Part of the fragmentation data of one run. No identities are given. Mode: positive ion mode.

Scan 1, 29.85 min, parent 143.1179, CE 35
peak,mass,Intensity
1,97.1105,5
2,102.0541,11
3,107.1431,5
4,115.1413,5
5,125.1013,100
6,133.9966,4

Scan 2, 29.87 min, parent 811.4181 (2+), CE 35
peak,mass,Intensity
1,666.1990,8
2,667.0002,6
3,680.2481,44
4,681.0013,13
5,722.7997,8
6,723.6386,5
7,736.9247,100
8,737.9273,5
9,788.5142,22
10,793.8026,6
11,995.4420,4
12,1065.4008,5
13,1066.4739,7
14,1164.4595,7
15,1165.5156,17
16,1166.5134,5
17,1222.5557,7
18,1223.3958,4

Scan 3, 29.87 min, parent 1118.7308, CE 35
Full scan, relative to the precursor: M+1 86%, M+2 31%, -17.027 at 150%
peak,mass,Intensity
1,581.4263,73
2,587.6224,77
3,765.6406,29
4,889.0591,100
5,944.6442,58
6,1005.4441,60
7,1012.3669,32
8,1059.8689,62
9,1102.9104,16

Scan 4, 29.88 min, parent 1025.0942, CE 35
peak,mass,Intensity
1,313.2021,90
2,451.1754,54
3,458.3755,65
4,753.1805,36
5,754.5121,100
6,779.8773,27
7,806.5039,68
8,863.1458,68
9,933.0815,29
10,954.0841,29
11,967.0239,57
12,999.7643,48

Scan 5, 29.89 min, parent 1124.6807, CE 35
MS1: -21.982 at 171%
peak,mass,Intensity
1,995.0071,3
2,995.6198,6
3,1038.5334,4
4,1065.8356,14
5,1066.5828,100
6,1067.6680,3
7,1096.6919,4
8,1106.5239,26

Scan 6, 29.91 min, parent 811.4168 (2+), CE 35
peak,mass,Intensity
1,666.2086,14
2,666.9506,4
3,679.8411,9
4,680.5818,56
5,722.7444,12
6,723.6013,4
7,728.0742,9
8,736.7405,100
9,737.4791,32
10,788.3254,15
11,789.0095,5
12,793.6539,13
13,802.0478,5
14,1066.4839,8
15,1164.4783,8
16,1165.5292,16
17,1166.5646,5
18,1222.5413,8

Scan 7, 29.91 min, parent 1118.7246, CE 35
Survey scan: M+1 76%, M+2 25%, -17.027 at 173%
peak,mass,Intensity
1,868.8735,13
2,971.5132,18
3,990.1740,30
4,1083.5786,100
5,1104.2241,32

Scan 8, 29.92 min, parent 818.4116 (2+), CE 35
peak,mass,Intensity
1,472.2092,8
2,666.0898,21
3,680.0150,50
4,722.6683,12
5,736.4552,62
6,744.2054,9
7,777.4357,9
8,778.0685,40
9,786.5921,100
10,801.1509,9
11,994.3585,9
12,1065.3833,14
13,1066.4178,6
14,1164.4592,40
15,1165.5300,18
16,1221.5590,11
17,1222.5371,6
18,1358.5714,6

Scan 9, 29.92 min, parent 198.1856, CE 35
peak,mass,Intensity
1,69.0763,40
2,72.0701,12
3,79.1091,20
4,83.0616,100
5,93.0788,49
6,100.1270,38
7,107.1467,56
8,110.9248,46
9,114.0935,26
10,123.1140,7
11,125.0673,15
12,128.1424,23
13,139.1105,7
14,142.1578,8
15,156.1138,15
16,163.1979,15
17,180.1371,18
18,181.1746,6

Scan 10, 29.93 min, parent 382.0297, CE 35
peak,mass,Intensity
1,313.9370,100

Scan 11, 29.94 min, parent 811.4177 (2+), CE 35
peak,mass,Intensity
1,666.1489,10
2,666.9291,4
3,680.3460,51
4,722.4436,3
5,723.0899,11
6,728.6133,3
7,736.9158,100
8,737.9398,4
9,788.5226,21
10,793.3272,6
11,794.0991,7
12,995.4291,3
13,1066.4729,6
14,1164.5110,6
15,1165.5073,15
16,1166.5229,4
17,1222.5446,7

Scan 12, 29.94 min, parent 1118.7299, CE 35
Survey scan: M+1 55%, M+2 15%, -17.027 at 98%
peak,mass,Intensity
1,502.0177,39
2,783.2769,22
3,942.2841,100
4,1086.3789,36
5,1090.4751,38
6,1100.0315,27

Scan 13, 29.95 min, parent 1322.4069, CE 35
peak,mass,Intensity
1,488.0599,13
2,584.2349,9
3,715.3303,100
4,877.9242,14
5,977.8826,31
6,993.9182,14
7,1078.1096,17
8,1078.9384,12
9,1083.8232,11
10,1089.8087,32
11,1143.0005,9
12,1159.3695,22
13,1169.9957,17
14,1189.8940,63
15,1190.9187,14
16,1198.5483,20
17,1235.5070,10
18,1289.5116,11

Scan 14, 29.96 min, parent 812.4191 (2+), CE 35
peak,mass,Intensity
1,666.4803,8
2,667.3864,12
3,680.5255,42
4,681.4299,46
5,723.7651,16
6,737.0717,63
7,737.8117,100
8,738.4346,18
9,789.3611,27
10,790.0319,10
11,794.6998,16
12,803.1968,8
13,1067.4967,6
14,1165.5364,12
15,1166.5587,15
16,1167.5239,16
17,1223.6011,7
18,1224.6240,7

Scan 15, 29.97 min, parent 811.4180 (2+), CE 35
peak,mass,Intensity
1,666.5154,14
2,680.3796,67
3,681.4584,6
4,722.8826,14
5,736.7903,100
6,737.4960,35
7,788.4781,25
8,793.6810,9
9,802.2243,4
10,994.4028,3
11,995.4377,4
12,1065.6956,4
13,1066.4469,6
14,1164.4753,8
15,1165.5386,21
16,1166.5791,3
17,1221.5492,4
18,1222.5977,8

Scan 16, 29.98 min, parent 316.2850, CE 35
peak,mass,Intensity
1,245.2790,4
2,262.3271,7
3,280.2920,70
4,298.2498,100

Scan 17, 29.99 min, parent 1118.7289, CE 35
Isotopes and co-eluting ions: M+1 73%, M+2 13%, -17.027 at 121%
peak,mass,Intensity
1,340.3514,14
2,813.3217,64
3,847.4862,73
4,1031.1338,32
5,1032.5686,30
6,1054.6599,36
7,1060.5413,100
8,1082.1355,40
9,1100.4364,20

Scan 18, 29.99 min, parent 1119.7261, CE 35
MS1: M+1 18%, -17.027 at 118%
peak,mass,Intensity
1,378.9529,26
2,385.2699,40
3,487.3251,11
4,654.4611,29
5,801.4232,18
6,809.6881,21
7,850.1018,15
8,939.4038,36
9,957.2511,100
10,970.9075,12
11,989.8455,34
12,1033.3295,27
13,1080.0837,25
14,1101.5833,43

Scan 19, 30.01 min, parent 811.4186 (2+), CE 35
peak,mass,Intensity
1,666.2164,13
2,667.0387,6
3,680.2535,50
4,680.8860,11
5,722.7975,12
6,723.5650,7
7,728.4152,5
8,736.7405,100
9,737.4523,35
10,788.4966,25
11,793.6738,12
12,995.3899,4
13,1065.4624,5
14,1066.3708,10
15,1164.3989,7
16,1165.4775,20
17,1166.4619,6
18,1222.5457,8

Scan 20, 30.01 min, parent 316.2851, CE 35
peak,mass,Intensity
1,262.3182,5
2,280.2362,72
3,298.2855,100

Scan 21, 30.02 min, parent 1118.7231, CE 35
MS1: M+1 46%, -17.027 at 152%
peak,mass,Intensity
1,678.2148,69
2,691.5762,26
3,889.0057,74
4,936.9855,43
5,964.1699,49
6,1006.0603,34
7,1013.6403,45
8,1031.2844,43
9,1037.2601,38
10,1072.8787,100
11,1100.0952,80
12,1100.7521,36

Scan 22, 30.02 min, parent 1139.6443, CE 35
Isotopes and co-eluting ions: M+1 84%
peak,mass,Intensity
1,1010.6511,4
2,1053.5806,3
3,1081.5593,100
4,1082.5968,3
5,1121.6321,39

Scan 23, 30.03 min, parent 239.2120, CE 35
peak,mass,Intensity
1,110.9546,4
2,151.1591,3
3,157.1823,5
4,160.9445,4
5,169.1018,3
6,175.2262,4
7,181.1109,4
8,193.1722,10
9,197.2255,7
10,202.0326,6
11,204.0699,11
12,206.9502,8
13,208.1967,42
14,219.0381,8
15,221.2050,100
16,221.9395,8

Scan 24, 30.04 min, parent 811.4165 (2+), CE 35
peak,mass,Intensity
1,666.4039,17
2,680.3746,63
3,722.8332,13
4,723.6185,4
5,728.4090,4
6,736.7084,100
7,737.3856,36
8,788.3008,16
9,788.9919,6
10,793.7629,11
11,802.2243,4
12,995.4500,5
13,1065.3848,5
14,1066.4337,9
15,1164.5062,8
16,1165.4982,18
17,1166.4969,7
18,1222.5658,8

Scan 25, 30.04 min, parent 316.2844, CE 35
peak,mass,Intensity
1,95.0562,4
2,239.2802,3
3,262.3074,6
4,280.2749,100

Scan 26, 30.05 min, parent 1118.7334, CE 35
peak,mass,Intensity
1,414.1363,38
2,486.2723,48
3,502.2484,85
4,666.3808,37
5,794.5400,28
6,816.4585,14
7,846.2158,18
8,896.2567,56
9,1002.3500,75
10,1021.3943,100
11,1100.7913,76

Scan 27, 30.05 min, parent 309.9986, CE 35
peak,mass,Intensity
1,174.9340,3
2,177.0928,6
3,202.0330,8
4,204.0241,16
5,208.0628,4
6,209.1145,5
7,210.0696,3
8,211.1331,3
9,244.0662,27
10,245.2167,6
11,246.0414,47
12,247.1098,9
13,267.9756,39
14,281.9979,100

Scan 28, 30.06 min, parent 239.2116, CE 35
peak,mass,Intensity
1,119.1012,8
2,121.1451,4
3,125.1364,18
4,133.1621,40
5,144.9581,7
6,163.1538,6
7,165.9659,6
8,174.1126,6
9,178.9604,9
10,183.1310,5
11,193.0932,25
12,198.0795,8
13,203.1601,13
14,207.0222,6
15,208.0595,49
16,212.2010,9
17,215.8734,12
18,221.1470,100

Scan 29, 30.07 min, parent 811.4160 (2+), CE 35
peak,mass,Intensity
1,666.2103,10
2,666.8174,5
3,679.7673,10
4,680.4794,45
5,681.4195,4
6,722.8970,12
7,728.1783,7
8,736.8010,100
9,737.5191,24
10,788.4551,18
11,793.2368,5
12,793.9821,6
13,1065.4445,4
14,1066.4553,5
15,1164.4785,8
16,1165.5007,15
17,1166.6189,5
18,1222.4988,7

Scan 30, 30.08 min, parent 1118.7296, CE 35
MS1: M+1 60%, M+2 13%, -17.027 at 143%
peak,mass,Intensity
1,525.2324,100
2,597.4973,17
3,692.3094,15
4,897.3130,19
5,914.4266,56
6,1086.2295,37
7,1091.6704,42

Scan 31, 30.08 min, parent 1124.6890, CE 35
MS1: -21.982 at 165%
peak,mass,Intensity
1,995.6326,6
2,1066.4910,100
3,1067.6934,3
4,1106.5887,25

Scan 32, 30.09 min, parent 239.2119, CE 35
peak,mass,Intensity
1,77.0335,9
2,88.9619,16
3,95.9829,9
4,123.0869,8
5,133.1351,22
6,137.0420,5
7,140.9640,6
8,153.1770,15
9,155.0289,19
10,163.0125,20
11,168.0572,11
12,193.0812,22
13,197.0777,13
14,197.8844,21
15,203.1956,28
16,208.2052,21
17,211.1734,13
18,221.1568,100

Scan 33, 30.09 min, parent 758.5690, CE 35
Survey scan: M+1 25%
peak,mass,Intensity
1,324.9298,29
2,429.2071,24
3,471.2753,11
4,478.5318,28
5,496.3568,25
6,502.3131,13
7,519.4411,20
8,520.2415,17
9,532.4592,16
10,568.2520,17
11,573.4234,47
12,595.8338,39
13,668.5197,19
14,712.8548,19
15,714.4398,16
16,729.8281,100
17,737.1462,47
18,740.4085,34

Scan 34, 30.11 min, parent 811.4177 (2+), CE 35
peak,mass,Intensity
1,666.2238,12
2,680.2214,48
3,680.9754,15
4,722.9442,14
5,728.0115,6
6,736.9039,100
7,737.9361,5
8,788.3030,17
9,789.0024,7
10,793.6646,13
11,794.4960,4
12,995.5717,4
13,1065.3669,4
14,1066.5077,8
15,1164.5026,6
16,1165.4865,17
17,1166.5133,5
18,1222.5712,7

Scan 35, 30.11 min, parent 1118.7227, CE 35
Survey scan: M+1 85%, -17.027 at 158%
peak,mass,Intensity
1,340.1032,17
2,662.3430,56
3,739.5497,33
4,755.6776,46
5,954.7969,32
6,977.4105,100
7,1000.2245,31
8,1100.7083,62

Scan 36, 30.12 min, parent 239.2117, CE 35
peak,mass,Intensity
1,95.0305,6
2,96.9878,9
3,108.9995,12
4,133.1694,44
5,156.8188,8
6,161.1139,7
7,162.9018,6
8,177.1147,7
9,181.2297,9
10,195.0851,12
11,202.8728,11
12,203.9327,14
13,207.0483,33
14,208.1728,51
15,211.0218,12
16,221.2516,100
17,224.2688,11
18,230.1694,18

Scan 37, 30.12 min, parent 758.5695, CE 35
peak,mass,Intensity
1,281.2224,64
2,341.0674,13
3,440.2892,13
4,443.1545,13
5,443.9318,48
6,450.3850,15
7,492.2368,14
8,496.2299,100
9,502.2115,29
10,573.5765,41
11,589.5773,22
12,609.4335,50
13,635.7354,21
14,683.5815,14
15,684.2922,19
16,691.4539,16
17,740.4124,45
18,743.5649,61

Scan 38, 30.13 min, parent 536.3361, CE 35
peak,mass,Intensity
1,500.2908,5
2,518.2228,100

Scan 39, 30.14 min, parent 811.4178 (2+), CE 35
peak,mass,Intensity
1,666.2502,11
2,667.0615,3
3,679.7857,8
4,680.4752,50
5,723.0127,15
6,727.8276,4
7,728.6602,6
8,736.4322,10
9,737.0515,100
10,788.5375,19
11,793.8557,10
12,1065.4165,3
13,1066.5566,6
14,1164.4248,7
15,1165.5039,17
16,1166.5948,5
17,1222.5322,8

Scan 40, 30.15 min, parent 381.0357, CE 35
peak,mass,Intensity
1,312.0298,36
2,312.9812,100

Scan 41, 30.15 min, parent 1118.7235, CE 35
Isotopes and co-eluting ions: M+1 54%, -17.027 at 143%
peak,mass,Intensity
1,666.0191,58
2,794.0403,33
3,870.3088,100
4,962.6028,62
5,1008.1488,90
6,1082.3604,44
7,1100.8882,12

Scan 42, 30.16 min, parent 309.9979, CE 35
peak,mass,Intensity
1,174.9711,3
2,177.0535,5
3,202.0370,10
4,203.9567,19
5,208.2394,5
6,209.1508,6
7,244.0626,27
8,245.2162,5
9,246.1011,51
10,247.1892,8
11,267.9313,42
12,282.0160,100

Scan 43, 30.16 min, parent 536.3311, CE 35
peak,mass,Intensity
1,518.3318,100

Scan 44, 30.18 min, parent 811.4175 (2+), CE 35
peak,mass,Intensity
1,666.4680,9
2,680.1916,31
3,680.9212,12
4,723.0969,14
5,728.1160,6
6,736.9074,100
7,737.9090,5
8,788.5353,20
9,793.6616,9
10,802.0972,5
11,1066.4410,5
12,1164.4642,7
13,1165.4512,14
14,1166.5472,5
15,1222.4939,7

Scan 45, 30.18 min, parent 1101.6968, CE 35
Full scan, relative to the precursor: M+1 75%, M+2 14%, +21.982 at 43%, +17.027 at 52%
peak,mass,Intensity
1,339.1319,6
2,340.2754,8
3,485.4113,19
4,486.3804,17
5,487.2688,6
6,607.4005,10
7,608.2925,8
8,647.3005,29
9,648.2671,28
10,665.2344,85
11,666.2830,100
12,835.3810,6
13,892.3048,14
14,971.5632,16
15,989.2659,6
16,1044.4365,29
17,1074.4370,6
18,1084.5305,47

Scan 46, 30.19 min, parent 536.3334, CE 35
peak,mass,Intensity
1,467.8603,3
2,518.3165,100
3,527.3856,4

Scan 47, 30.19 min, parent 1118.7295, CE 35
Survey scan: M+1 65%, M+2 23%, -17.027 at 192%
peak,mass,Intensity
1,821.7631,100
2,938.4259,79
3,1020.7328,72

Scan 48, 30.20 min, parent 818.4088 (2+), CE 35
peak,mass,Intensity
1,666.0089,17
2,680.0528,63
3,722.6821,13
4,736.3245,57
5,737.0084,26
6,744.5560,22
7,777.8273,39
8,778.4534,10
9,786.5638,100
10,800.9413,19
11,994.5239,13
12,1065.5562,13
13,1066.5441,9
14,1164.4827,39
15,1165.4790,14
16,1221.5482,21
17,1358.5520,9
18,1359.6508,9

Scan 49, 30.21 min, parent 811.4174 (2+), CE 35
peak,mass,Intensity
1,666.1793,14
2,667.0670,4
3,680.2214,53
4,680.9653,13
5,722.8321,14
6,723.5206,3
7,728.0082,6
8,736.8010,100
9,737.4462,33
10,788.4893,27
11,793.7366,11
12,995.4435,4
13,1065.3868,5
14,1066.4645,7
15,1164.4580,7
16,1165.5172,19
17,1166.5344,5
18,1222.5461,8

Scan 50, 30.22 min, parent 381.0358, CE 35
peak,mass,Intensity
1,312.1086,39
2,313.0257,100

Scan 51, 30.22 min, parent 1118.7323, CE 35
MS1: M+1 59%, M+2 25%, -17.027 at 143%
peak,mass,Intensity
1,357.1477,34
2,427.3615,16
3,486.7263,72
4,500.4913,18
5,613.3951,100
6,792.3345,37
7,1060.0574,47
8,1082.6923,60

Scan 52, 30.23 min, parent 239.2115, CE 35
peak,mass,Intensity
1,105.1263,6
2,109.0037,6
3,151.1243,6
4,156.8882,11
5,163.1494,8
6,173.1662,6
7,175.1998,6
8,177.1813,10
9,197.2282,5
10,201.9441,6
11,203.1137,11
12,207.1420,22
13,208.1296,45
14,209.1286,14
15,211.0785,6
16,221.2591,100
17,222.2036,18
18,229.7749,6

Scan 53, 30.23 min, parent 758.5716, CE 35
peak,mass,Intensity
1,242.9869,28
2,248.9467,10
3,281.1979,21
4,341.1648,18
5,388.4714,14
6,478.3016,16
7,496.4774,40
8,502.3223,28
9,503.3130,15
10,539.7267,26
11,573.4337,100
12,589.2940,10
13,644.5964,17
14,657.7706,10
15,681.4998,14
16,722.0714,22
17,739.9142,23
18,740.5963,49

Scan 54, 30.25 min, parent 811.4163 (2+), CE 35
peak,mass,Intensity
1,308.1787,4
2,666.1492,12
3,666.9426,6
4,680.3516,64
5,681.3390,5
6,723.0528,21
7,727.7247,4
8,728.5247,4
9,736.7983,100
10,737.4855,35
11,788.5753,24
12,793.7198,11
13,1065.5035,4
14,1066.4689,9
15,1164.5024,7
16,1165.4441,20
17,1166.4077,6
18,1222.4547,8

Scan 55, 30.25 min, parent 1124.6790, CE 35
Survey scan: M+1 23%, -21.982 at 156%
peak,mass,Intensity
1,995.6560,7
2,1038.5983,4
3,1065.7964,27
4,1066.6470,100
5,1096.6636,3
6,1105.7264,5
7,1106.6057,24

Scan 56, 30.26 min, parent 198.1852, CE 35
peak,mass,Intensity
1,69.0699,43
2,72.0463,15
3,77.0313,3
4,81.0844,40
5,82.9870,95
6,97.0589,100
7,114.0740,26
8,125.0941,15
9,135.0893,15
10,138.1532,3
11,139.1803,7
12,181.1051,5

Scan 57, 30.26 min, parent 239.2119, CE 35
peak,mass,Intensity
1,89.0469,9
2,110.0982,5
3,111.0716,8
4,136.9746,5
5,149.1803,6
6,152.0822,5
7,163.1880,6
8,167.0123,8
9,171.2053,7
10,176.8293,19
11,197.8058,27
12,203.1386,36
13,204.1435,20
14,211.1738,5
15,213.1022,13
16,221.2147,100
17,222.0576,6
18,235.1630,8

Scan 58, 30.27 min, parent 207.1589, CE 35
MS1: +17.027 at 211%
peak,mass,Intensity
1,89.0565,19
2,107.1303,3
3,133.0962,52
4,145.1489,30
5,151.0921,100
6,161.1157,3
7,189.1351,10
8,190.1828,8
9,191.1770,6

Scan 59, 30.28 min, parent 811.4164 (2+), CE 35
peak,mass,Intensity
1,666.2196,15
2,666.8994,4
3,680.3314,65
4,681.4238,4
5,722.7881,15
6,728.3010,4
7,736.7640,100
8,737.4772,42
9,788.4614,26
10,793.6613,11
11,802.2175,4
12,995.4245,4
13,1066.4786,11
14,1164.5640,8
15,1165.5610,17
16,1166.4912,8
17,1221.6538,4
18,1222.5618,8

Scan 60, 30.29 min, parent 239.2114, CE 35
peak,mass,Intensity
1,80.9374,7
2,87.9858,6
3,133.1509,48
4,169.0503,10
5,178.9724,5
6,181.0002,8
7,194.1824,8
8,195.0625,14
9,198.1888,12
10,202.9099,23
11,203.9174,12
12,208.1207,62
13,210.2244,7
14,216.9836,7
15,218.1738,9
16,221.1795,100
17,229.8770,16
18,230.7910,5

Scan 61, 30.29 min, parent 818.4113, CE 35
peak,mass,Intensity
1,455.1064,4
2,472.1850,6
3,642.4125,4
4,665.7988,12
5,666.4889,4
6,680.0273,44
7,687.6772,7
8,688.4349,4
9,722.4905,12
10,727.6039,5
11,736.5535,67
12,744.5584,14
13,777.4893,10
14,778.1071,30
15,786.6036,100
16,795.8685,5
17,801.0429,24
18,808.4343,5

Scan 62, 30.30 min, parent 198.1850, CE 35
peak,mass,Intensity
1,79.0704,23
2,82.0842,8
3,86.1189,25
4,91.0401,8
5,97.1216,100
6,100.0556,30
7,107.0928,51
8,111.1475,36
9,114.0939,31
10,121.1418,51
11,125.0802,32
12,135.1137,14
13,137.1591,7
14,180.1805,10

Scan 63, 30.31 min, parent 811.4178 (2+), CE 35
peak,mass,Intensity
1,308.1898,4
2,666.2549,9
3,666.8701,4
4,680.2187,45
5,680.9726,13
6,723.0099,13
7,728.4244,4
8,736.7829,100
9,737.5391,25
10,788.5677,20
11,793.2883,4
12,794.0477,8
13,802.0871,4
14,1066.4645,8
15,1164.5554,7
16,1165.5537,20
17,1166.4838,6
18,1222.5945,9

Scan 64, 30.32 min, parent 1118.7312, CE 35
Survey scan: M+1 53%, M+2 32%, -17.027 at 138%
peak,mass,Intensity
1,358.0494,23
2,482.1983,15
3,553.2853,13
4,665.5491,12
5,681.3706,17
6,699.3050,39
7,793.2393,11
8,955.7809,100
9,956.5594,39
10,969.4183,46
11,1026.3865,24
12,1091.4164,52
13,1100.4624,32

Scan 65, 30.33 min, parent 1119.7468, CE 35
peak,mass,Intensity
1,407.1606,28
2,476.0862,12
3,689.5296,7
4,707.4486,11
5,713.3925,13
6,753.4642,8
7,778.1387,13
8,810.3909,33
9,819.2550,14
10,893.1085,22
11,929.1227,17
12,939.5468,12
13,957.4961,100
14,989.5361,36
15,1033.4592,15
16,1062.5709,17
17,1077.9414,83
18,1101.7593,31

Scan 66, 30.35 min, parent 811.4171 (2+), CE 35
peak,mass,Intensity
1,666.1916,14
2,679.9011,12
3,680.5222,48
4,722.7718,11
5,723.4053,6
6,728.1216,7
7,736.8071,100
8,737.5676,35
9,788.2995,14
10,789.1202,8
11,793.5789,8
12,995.3638,4
13,1066.5370,7
14,1164.4619,9
15,1165.4525,18
16,1166.4382,7
17,1222.5195,10
18,1223.5315,4

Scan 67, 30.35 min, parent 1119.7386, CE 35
peak,mass,Intensity
1,534.1985,62
2,648.3444,18
3,667.4707,33
4,687.2643,41
5,770.4703,22
6,787.1276,17
7,795.3154,40
8,805.2247,65
9,825.0342,90
10,835.3008,23
11,837.4052,25
12,887.2340,13
13,889.3778,30
14,957.6675,37
15,979.3796,22
16,1033.2971,100
17,1069.1046,54
18,1085.3405,19

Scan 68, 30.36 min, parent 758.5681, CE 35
peak,mass,Intensity
1,281.0048,63
2,478.2364,56
3,496.1844,100
4,502.4304,83
5,523.4069,31
6,567.3605,47
7,568.3204,72
8,572.2982,44
9,573.5765,74
10,575.5101,19
11,577.7250,27
12,596.5121,41
13,646.2686,25
14,662.8470,38
15,669.4315,54
16,700.6779,44
17,724.3338,18
18,732.9183,67

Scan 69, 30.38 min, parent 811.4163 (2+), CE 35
peak,mass,Intensity
1,666.3105,15
2,667.1518,4
3,680.2746,48
4,680.9689,13
5,722.9521,13
6,728.0461,7
7,736.7761,100
8,737.4503,34
9,788.5223,22
10,793.6209,11
11,794.4090,4
12,802.1747,5
13,1066.5088,6
14,1164.5056,8
15,1165.5342,19
16,1166.4510,5
17,1221.6382,3
18,1222.5844,7

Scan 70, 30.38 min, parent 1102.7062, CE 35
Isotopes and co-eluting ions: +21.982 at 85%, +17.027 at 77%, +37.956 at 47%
peak,mass,Intensity
1,339.2900,7
2,485.3252,15
3,486.2589,28
4,487.2744,6
5,598.4987,6
6,607.3163,12
7,608.3068,6
8,633.1954,10
9,647.3197,22
10,648.2747,26
11,665.2423,82
12,666.3722,100
13,875.7814,7
14,892.3470,15
15,971.5349,12
16,989.4902,7
17,1044.3721,26
18,1084.5911,50

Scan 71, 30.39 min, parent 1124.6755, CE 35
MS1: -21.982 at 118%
peak,mass,Intensity
1,994.7203,3
2,995.5920,6
3,1038.6350,4
4,1065.7355,40
5,1066.6205,100
6,1067.4695,4
7,1096.7240,5
8,1105.7952,9
9,1106.6130,25

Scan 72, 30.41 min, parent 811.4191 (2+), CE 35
peak,mass,Intensity
1,666.2349,15
2,666.9342,5
3,680.3688,64
4,722.7441,14
5,723.4848,6
6,727.7928,5
7,736.7853,100
8,737.4854,38
9,788.3302,20
10,788.9714,7
11,793.6534,10
12,1065.5889,5
13,1066.5649,7
14,1164.4191,10
15,1165.5096,22
16,1166.5901,8
17,1221.5793,5
18,1222.5033,10

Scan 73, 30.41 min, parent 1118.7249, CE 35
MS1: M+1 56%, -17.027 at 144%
peak,mass,Intensity
1,482.2691,71
2,483.2045,100
3,583.2996,28
4,649.2960,21
5,870.0074,66
6,977.5112,56
7,1032.8936,34

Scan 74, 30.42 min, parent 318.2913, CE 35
peak,mass,Intensity
1,280.2514,10
2,282.3265,59
3,300.2666,100

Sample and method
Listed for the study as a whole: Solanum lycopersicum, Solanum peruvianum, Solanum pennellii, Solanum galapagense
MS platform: LTQ-FT (Thermo Fisher Scientific)
Run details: cultivar: LA1777; tissue: fruit; organism: Solanum habrochaites
Study: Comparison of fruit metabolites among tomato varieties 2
